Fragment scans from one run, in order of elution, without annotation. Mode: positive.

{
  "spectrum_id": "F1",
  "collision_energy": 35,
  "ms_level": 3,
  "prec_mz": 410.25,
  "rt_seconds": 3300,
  "ms2": [[119.9187,30],[166.0725,75],[217.1311,346],[245.1168,1000],[263.2104,671],[392.2861,88]]
}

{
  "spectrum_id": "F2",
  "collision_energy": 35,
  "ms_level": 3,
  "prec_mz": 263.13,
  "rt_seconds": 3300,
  "ms2": [[115.9853,105],[166.0322,1000],[201.1146,98],[217.1518,948],[245.1936,247],[249.0436,49]]
}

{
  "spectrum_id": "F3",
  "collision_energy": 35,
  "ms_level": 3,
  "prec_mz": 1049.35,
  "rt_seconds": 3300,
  "ms2": [[419.8313,1000],[635.6658,443],[944.8693,850]]
}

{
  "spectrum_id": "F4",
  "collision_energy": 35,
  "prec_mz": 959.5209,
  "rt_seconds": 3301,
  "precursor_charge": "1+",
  "ms2": [[421.2845,35],[439.3796,284],[457.3538,213],[458.4731,46],[464.2301,30],[466.3273,34],[523.1560,26],[567.4777,30],[579.2040,125],[597.4603,198],[614.5864,61],[615.2740,438],[616.3187,51],[621.0605,157],[632.4940,127],[633.1339,433],[633.9381,32],[650.2958,55],[651.0421,39],[698.9209,38],[768.1985,33],[777.3911,49],[780.3392,39],[783.3315,42],[785.5219,52],[796.6081,84],[797.3251,142],[806.0776,58],[813.2656,1000],[829.3206,29],[845.6120,29],[846.5535,75],[889.1808,30],[895.2206,33],[924.3338,26],[941.0402,52]]
}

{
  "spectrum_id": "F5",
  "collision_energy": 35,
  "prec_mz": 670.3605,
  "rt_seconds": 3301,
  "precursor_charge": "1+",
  "ms2": [[245.0817,36],[261.0817,36],[263.1847,654],[363.1612,50],[408.2682,131],[410.2314,1000],[477.3398,29],[505.3665,103],[652.3907,74]]
}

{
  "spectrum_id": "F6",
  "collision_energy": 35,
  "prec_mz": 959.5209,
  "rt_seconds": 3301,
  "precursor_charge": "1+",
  "ms2": [[414.1753,26],[572.4195,51],[600.2355,26],[611.2836,21],[644.5125,26],[698.9903,25],[703.3704,49],[728.0642,54],[731.3232,295],[734.3031,37],[782.5527,41],[785.2714,32],[802.3864,105],[812.2703,91],[830.3345,1000],[830.9464,22],[844.3255,66],[847.9643,23],[881.6778,38],[903.1921,28],[907.5326,45],[939.8610,29],[940.6437,23],[943.0803,112],[947.7666,72],[948.5599,29]]
}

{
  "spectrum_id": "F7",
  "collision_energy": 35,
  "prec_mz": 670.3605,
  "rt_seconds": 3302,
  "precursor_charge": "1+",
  "ms2": [[245.0517,25],[261.0697,33],[263.1104,750],[264.2570,124],[363.2271,39],[408.2136,163],[409.3292,48],[410.2316,1000],[411.2327,271],[505.2621,89],[506.3965,31],[652.3181,68],[653.3403,33]]
}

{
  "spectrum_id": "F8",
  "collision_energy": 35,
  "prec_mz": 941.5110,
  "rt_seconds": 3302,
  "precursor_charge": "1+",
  "ms2": [[270.0853,314],[452.5031,237],[471.5051,385],[507.3184,700],[592.3364,117],[683.2547,161],[711.3164,370],[712.6240,126],[731.5545,425],[758.7194,132],[779.9402,515],[828.9725,1000],[884.5744,306],[923.1009,872],[924.5665,516]]
}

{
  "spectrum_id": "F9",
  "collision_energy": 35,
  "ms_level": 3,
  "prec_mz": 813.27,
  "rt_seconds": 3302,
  "ms2": [[409.5989,250],[446.3497,267],[542.5886,1000],[714.6293,274]]
}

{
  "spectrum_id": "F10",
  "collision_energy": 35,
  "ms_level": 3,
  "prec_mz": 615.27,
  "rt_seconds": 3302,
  "ms2": [[413.5655,125],[566.0056,346],[579.7542,491],[597.2598,1000]]
}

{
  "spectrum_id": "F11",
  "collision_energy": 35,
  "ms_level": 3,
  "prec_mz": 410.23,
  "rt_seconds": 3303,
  "ms2": [[165.9884,105],[217.1514,431],[245.0251,1000],[263.1855,839],[392.1615,115]]
}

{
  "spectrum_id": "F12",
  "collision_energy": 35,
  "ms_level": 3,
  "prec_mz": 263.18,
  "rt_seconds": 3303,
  "ms2": [[115.9060,35],[166.1394,1000],[188.6853,32],[201.1407,65],[217.1958,388],[244.9734,254],[246.1190,36]]
}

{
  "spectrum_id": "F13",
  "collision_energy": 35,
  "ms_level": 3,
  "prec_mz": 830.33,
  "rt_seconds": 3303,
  "ms2": [[310.3637,26],[430.0665,31],[574.2286,24],[582.2508,130],[584.4991,69],[602.4514,75],[603.2421,24],[657.3792,329],[699.4197,103],[701.4279,229],[714.3246,30],[731.4778,751],[737.5596,107],[754.5058,138],[785.2553,226],[786.6764,34],[802.4094,236],[812.3577,1000]]
}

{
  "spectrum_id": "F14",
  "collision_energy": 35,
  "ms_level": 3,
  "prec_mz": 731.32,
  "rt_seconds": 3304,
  "ms2": [[315.0342,192],[431.9558,167],[446.2849,280],[452.4366,310],[545.1923,472],[555.0795,418],[558.6601,280],[574.8495,307],[602.4869,907],[614.9756,169],[629.0268,168],[632.2703,1000],[686.3629,344],[703.4912,930],[713.2663,972]]
}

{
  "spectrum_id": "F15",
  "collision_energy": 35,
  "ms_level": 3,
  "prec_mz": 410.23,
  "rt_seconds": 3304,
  "ms2": [[165.9277,88],[217.0604,308],[245.1152,1000],[263.0902,707],[392.3440,87],[393.3535,35]]
}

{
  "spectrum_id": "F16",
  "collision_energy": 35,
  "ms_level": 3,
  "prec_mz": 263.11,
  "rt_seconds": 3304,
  "ms2": [[115.9683,37],[166.1348,927],[217.2334,1000],[245.0867,275]]
}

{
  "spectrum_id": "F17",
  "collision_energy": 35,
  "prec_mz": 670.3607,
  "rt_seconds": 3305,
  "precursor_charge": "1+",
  "ms2": [[245.0809,39],[261.1622,44],[263.1306,766],[363.2081,43],[408.2161,153],[410.2258,1000],[477.3510,26],[505.3289,102],[652.3446,113]]
}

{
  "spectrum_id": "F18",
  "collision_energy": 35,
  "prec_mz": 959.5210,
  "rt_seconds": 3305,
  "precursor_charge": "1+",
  "ms2": [[471.5201,31],[575.1752,27],[600.2802,47],[638.2214,27],[674.2281,55],[699.7180,23],[728.3931,56],[731.4654,272],[734.2917,38],[759.5144,35],[785.2750,48],[802.6251,107],[811.6290,40],[812.4794,88],[830.3731,1000],[833.7861,23],[838.9692,33],[844.6839,41],[895.4635,43],[923.1585,27],[925.3638,42],[931.6157,39],[935.2568,49],[943.5737,96],[945.5911,82]]
}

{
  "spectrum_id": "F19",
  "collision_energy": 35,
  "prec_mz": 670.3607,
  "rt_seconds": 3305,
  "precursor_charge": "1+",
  "ms2": [[245.1338,27],[261.1171,36],[263.1607,650],[264.1127,85],[363.1907,39],[408.2449,140],[410.2348,1000],[411.2621,193],[505.2422,112],[652.3571,73],[653.4630,45]]
}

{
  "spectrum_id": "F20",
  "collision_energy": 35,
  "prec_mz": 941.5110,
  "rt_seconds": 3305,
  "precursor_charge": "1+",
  "ms2": [[439.3477,284],[469.3784,188],[571.3940,214],[583.4321,274],[597.5294,221],[615.1286,263],[616.2295,249],[636.4606,229],[678.8669,209],[679.5663,337],[713.5262,179],[733.2839,237],[736.8147,210],[745.8021,207],[748.3414,343],[764.4233,194],[776.1089,508],[792.6960,247],[794.9875,493],[801.4529,241],[802.4924,293],[809.1949,209],[810.3298,1000],[819.5966,408],[826.5324,692],[832.0051,195],[835.2052,234],[870.0930,215],[874.6687,219],[878.9833,193],[882.7196,213],[896.3026,178],[905.5048,181],[908.8151,239],[922.6510,593],[923.5418,666]]
}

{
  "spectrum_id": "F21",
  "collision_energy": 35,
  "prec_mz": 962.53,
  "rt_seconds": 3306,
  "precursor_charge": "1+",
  "ms2": [[496.4448,39],[531.4443,21],[572.8819,22],[603.5070,33],[669.1451,22],[674.4089,24],[675.4144,61],[716.2727,25],[731.1968,110],[732.2676,401],[735.3084,43],[736.4719,60],[738.3445,34],[760.0479,35],[760.7634,23],[766.2377,38],[783.5132,24],[785.6383,45],[803.3637,107],[813.4752,183],[825.5496,23],[827.8560,23],[830.4269,243],[831.4463,1000],[844.2706,41],[847.5201,51],[869.1987,27],[873.1906,34],[882.5888,24],[890.5924,22],[895.6623,41],[896.5555,115],[899.2098,36],[927.2406,50],[931.1739,22],[944.4255,181]]
}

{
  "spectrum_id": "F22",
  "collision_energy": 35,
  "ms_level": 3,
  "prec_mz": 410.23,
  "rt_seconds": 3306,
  "ms2": [[120.1066,29],[166.0285,65],[217.0689,343],[245.0657,1000],[263.1411,782],[341.3936,22],[392.4384,92]]
}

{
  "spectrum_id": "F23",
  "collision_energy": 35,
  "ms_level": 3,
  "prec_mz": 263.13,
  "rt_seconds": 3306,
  "ms2": [[102.0340,33],[166.1184,820],[200.2443,222],[217.1243,1000],[245.2815,283]]
}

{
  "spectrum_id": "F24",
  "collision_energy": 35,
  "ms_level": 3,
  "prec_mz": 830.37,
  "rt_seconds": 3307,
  "ms2": [[408.9453,26],[513.4111,26],[530.2015,29],[545.0145,29],[561.3344,44],[575.2191,41],[599.0547,26],[600.1641,65],[601.7662,36],[603.3885,31],[644.3439,76],[654.1358,28],[657.3551,33],[666.4974,35],[674.2312,176],[683.5784,38],[701.3684,269],[702.0053,33],[714.5460,26],[716.4030,32],[728.3761,67],[731.2359,493],[731.9655,35],[737.4321,28],[742.2095,46],[754.3520,103],[759.1845,31],[782.5718,56],[784.5295,35],[785.3096,198],[786.5701,115],[789.8693,34],[801.9052,85],[802.5357,535],[812.4617,1000],[813.4482,38]]
}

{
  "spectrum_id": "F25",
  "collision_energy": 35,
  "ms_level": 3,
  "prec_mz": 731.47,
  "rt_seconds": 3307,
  "ms2": [[282.9341,134],[386.4706,118],[417.2787,113],[452.5019,186],[458.7385,34],[514.9543,92],[517.3265,159],[518.8796,70],[526.2161,99],[545.2123,244],[573.7216,95],[600.4103,180],[602.4691,893],[629.3897,39],[632.2654,119],[638.5182,93],[655.4551,304],[683.4261,114],[686.2388,593],[703.2053,320],[703.9382,77],[713.6434,1000],[714.6725,97]]
}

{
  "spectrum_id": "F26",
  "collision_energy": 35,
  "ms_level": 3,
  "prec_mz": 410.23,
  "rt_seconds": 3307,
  "ms2": [[119.9068,28],[166.1586,46],[217.0771,345],[245.1203,1000],[263.1822,855],[392.3003,119]]
}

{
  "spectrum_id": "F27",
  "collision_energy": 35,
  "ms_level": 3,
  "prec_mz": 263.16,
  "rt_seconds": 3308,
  "ms2": [[91.2568,242],[166.0116,425],[217.1668,1000],[245.1236,196]]
}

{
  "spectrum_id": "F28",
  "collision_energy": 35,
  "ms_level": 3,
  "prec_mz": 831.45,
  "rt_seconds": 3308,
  "ms2": [[238.2494,71],[357.0718,32],[399.1456,42],[446.4743,52],[467.9196,35],[513.5359,43],[598.3698,42],[600.3661,146],[655.0923,94],[657.2331,40],[658.9890,38],[671.0309,52],[672.5748,25],[675.3609,150],[684.4818,109],[702.5833,148],[713.6880,59],[715.3443,38],[729.2128,148],[729.8553,52],[732.3663,417],[769.5939,102],[786.2786,355],[787.5542,39],[795.2769,35],[803.3289,375],[813.4068,1000],[814.6357,50]]
}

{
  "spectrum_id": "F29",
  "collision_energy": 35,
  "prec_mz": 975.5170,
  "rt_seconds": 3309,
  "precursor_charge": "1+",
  "ms2": [[385.1166,382],[427.1180,231],[439.3951,765],[455.2352,218],[457.4827,231],[579.5378,230],[615.5449,295],[616.3881,266],[621.3458,800],[632.8649,516],[637.2281,293],[640.3071,214],[697.5377,438],[713.0853,269],[725.3259,223],[731.6427,240],[745.6970,189],[754.5004,204],[770.6035,245],[771.5455,478],[788.4456,307],[789.4323,202],[791.7951,286],[811.2783,286],[816.4407,238],[824.7648,733],[831.5224,708],[832.3492,369],[844.2467,259],[844.8593,245],[856.4891,414],[870.6245,569],[881.0652,293],[900.8075,196],[939.6126,238],[957.4016,1000]]
}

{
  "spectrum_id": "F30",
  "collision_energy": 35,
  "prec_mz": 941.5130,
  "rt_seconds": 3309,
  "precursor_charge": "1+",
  "ms2": [[455.4743,199],[511.4135,689],[657.3900,1000],[661.4810,623],[697.3942,411],[721.0440,431],[739.6349,467],[792.4490,287],[842.6315,181],[844.9291,309],[870.5300,343],[871.8801,181],[905.8876,820],[912.7603,323],[922.2691,129],[923.2811,433]]
}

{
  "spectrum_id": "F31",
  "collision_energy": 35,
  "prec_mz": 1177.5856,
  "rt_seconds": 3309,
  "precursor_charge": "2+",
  "ms2": [[1652.2257,31],[1821.2599,62],[1860.6520,73],[1921.1708,106],[1922.6000,122],[1927.7444,85],[1932.4686,74],[1933.9313,104],[1936.2518,45],[1944.5149,45],[1946.6980,23],[1953.4657,141],[1956.0980,105],[1959.9869,27],[1961.9142,63],[1965.2772,136],[1972.9952,22],[1976.8124,148],[1986.6139,1000],[1987.4353,43],[1996.2611,137],[1997.5999,30],[1998.3269,257]]
}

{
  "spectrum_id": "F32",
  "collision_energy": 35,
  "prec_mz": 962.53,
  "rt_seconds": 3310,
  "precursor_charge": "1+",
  "ms2": [[340.3228,46],[370.0594,50],[417.1722,50],[476.3421,46],[529.8711,44],[548.1395,38],[549.4465,36],[603.5815,55],[611.2259,51],[643.6664,40],[685.1024,45],[700.1065,37],[703.3322,43],[712.7921,36],[715.2861,39],[731.4611,83],[732.3832,132],[734.5164,35],[736.4620,124],[775.3586,35],[785.9714,71],[803.4182,216],[804.7645,44],[813.5674,60],[814.8316,74],[827.3798,40],[830.4857,403],[831.3641,1000],[845.4012,78],[866.4505,58],[882.4086,44],[892.4932,94],[896.4476,77],[899.6105,67],[905.7120,35],[943.2344,52]]
}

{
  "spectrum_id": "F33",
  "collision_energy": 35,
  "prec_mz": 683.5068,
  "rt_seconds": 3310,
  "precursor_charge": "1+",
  "ms2": [[326.1061,38],[411.3167,45],[439.2348,335],[453.1928,68],[507.3295,41],[524.3141,110],[552.3101,1000],[566.3586,35],[665.4655,151]]
}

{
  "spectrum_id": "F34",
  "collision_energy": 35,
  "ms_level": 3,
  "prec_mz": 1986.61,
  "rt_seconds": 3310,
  "ms2": [[1753.9287,34],[1777.4500,50],[1785.9578,20],[1834.3638,26],[1883.6228,28],[1890.3013,22],[1892.4236,50],[1898.2273,138],[1899.3669,21],[1908.4226,30],[1910.8870,61],[1913.6658,72],[1914.8826,27],[1919.9695,36],[1926.3137,36],[1931.2971,277],[1938.4412,1000],[1943.4861,60],[1947.2429,378],[1949.2302,91],[1951.4236,53],[1953.3081,24],[1957.0425,23],[1958.1042,27],[1959.3162,41],[1963.4121,33],[1966.0510,95],[1967.0071,64],[1968.0571,21],[1973.4692,41],[1975.4883,136],[1976.6963,367],[1977.8689,113],[1981.7947,137],[1983.2544,31],[1984.0833,31]]
}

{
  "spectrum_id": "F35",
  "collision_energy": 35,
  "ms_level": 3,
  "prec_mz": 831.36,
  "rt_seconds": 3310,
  "ms2": [[241.4818,263],[327.3852,146],[375.4087,197],[405.2513,123],[432.2722,29],[499.4987,150],[505.1547,43],[529.3669,80],[575.3586,230],[576.3604,285],[600.0494,380],[645.2944,210],[646.2161,43],[649.2890,113],[690.6089,48],[701.8383,955],[702.6376,234],[714.4497,76],[718.4816,211],[729.2916,283],[731.4763,619],[732.4439,560],[742.7044,292],[755.5498,117],[770.8339,59],[782.4543,43],[786.6003,277],[787.9789,216],[802.5458,395],[803.6281,445],[813.4517,1000],[814.4179,87]]
}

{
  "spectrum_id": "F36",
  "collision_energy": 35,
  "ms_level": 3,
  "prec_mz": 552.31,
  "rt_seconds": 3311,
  "ms2": [[326.0247,56],[340.1927,28],[394.2604,41],[411.3328,109],[439.2499,1000],[453.2234,218],[507.3358,128],[524.3720,510],[534.4461,24]]
}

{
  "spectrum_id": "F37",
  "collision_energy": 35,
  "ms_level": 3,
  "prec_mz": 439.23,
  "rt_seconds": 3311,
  "ms2": [[227.0184,61],[295.2896,24],[326.1727,574],[340.0701,174],[394.0381,98],[411.2992,1000]]
}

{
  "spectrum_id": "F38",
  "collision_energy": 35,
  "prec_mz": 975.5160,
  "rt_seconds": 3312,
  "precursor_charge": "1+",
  "ms2": [[421.3088,189],[439.4692,244],[457.4265,545],[579.4344,164],[597.3487,295],[615.2734,1000],[633.2149,404],[687.4655,201],[713.4944,137],[745.4184,175],[771.9182,137],[775.0878,189],[786.5523,166],[799.0089,159],[809.1282,198],[813.3486,542],[826.6832,281],[827.4030,145],[832.2548,183],[843.3590,646],[844.4552,272],[858.0374,246],[859.3626,144],[860.4386,160],[869.6025,185],[873.5641,137],[881.0296,240],[882.1386,195],[888.4852,304],[900.5336,181],[930.0735,141],[937.8018,438],[938.7937,211],[956.4360,254],[957.3699,529],[958.2136,204]]
}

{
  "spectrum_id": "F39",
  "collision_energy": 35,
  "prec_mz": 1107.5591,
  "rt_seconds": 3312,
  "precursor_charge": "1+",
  "ms2": [[421.2126,150],[433.1844,281],[596.8890,161],[601.6667,358],[632.4350,319],[655.6627,150],[697.8797,496],[712.0613,212],[728.3118,565],[775.4647,367],[812.4838,161],[823.2623,200],[834.3867,327],[863.8676,289],[868.2383,202],[887.5736,392],[894.4713,338],[897.6656,325],[904.5717,456],[942.1217,211],[955.4572,152],[961.9860,676],[968.7794,160],[977.0942,170],[989.9806,209],[994.4675,889],[998.1462,240],[1008.4509,180],[1011.5609,200],[1043.6597,486],[1048.7688,203],[1055.0997,252],[1068.5358,979],[1071.9238,1000],[1088.5088,948],[1103.5918,191]]
}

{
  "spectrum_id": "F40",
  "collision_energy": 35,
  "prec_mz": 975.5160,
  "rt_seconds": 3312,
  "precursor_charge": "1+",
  "ms2": [[342.9989,204],[438.9761,306],[440.1438,284],[464.8337,246],[471.0690,239],[527.3464,207],[574.3481,253],[588.6466,221],[614.7020,176],[615.5910,295],[630.7076,256],[638.2585,260],[642.0998,156],[655.1739,312],[682.5845,231],[691.3470,197],[712.2148,218],[719.4715,227],[732.3486,352],[738.5670,224],[762.3497,217],[775.4247,508],[790.4957,448],[791.4644,217],[801.8687,191],[817.5291,196],[826.3977,658],[827.2214,181],[844.7296,704],[882.1066,171],[888.9756,289],[898.5031,199],[901.5419,442],[938.5315,622],[957.6577,1000],[958.4590,176]]
}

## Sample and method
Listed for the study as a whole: food metagenome, blank sample
MS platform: LTQ-FT (Thermo Fisher Scientific)
Run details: organism: food metagenome; food: Natto
Data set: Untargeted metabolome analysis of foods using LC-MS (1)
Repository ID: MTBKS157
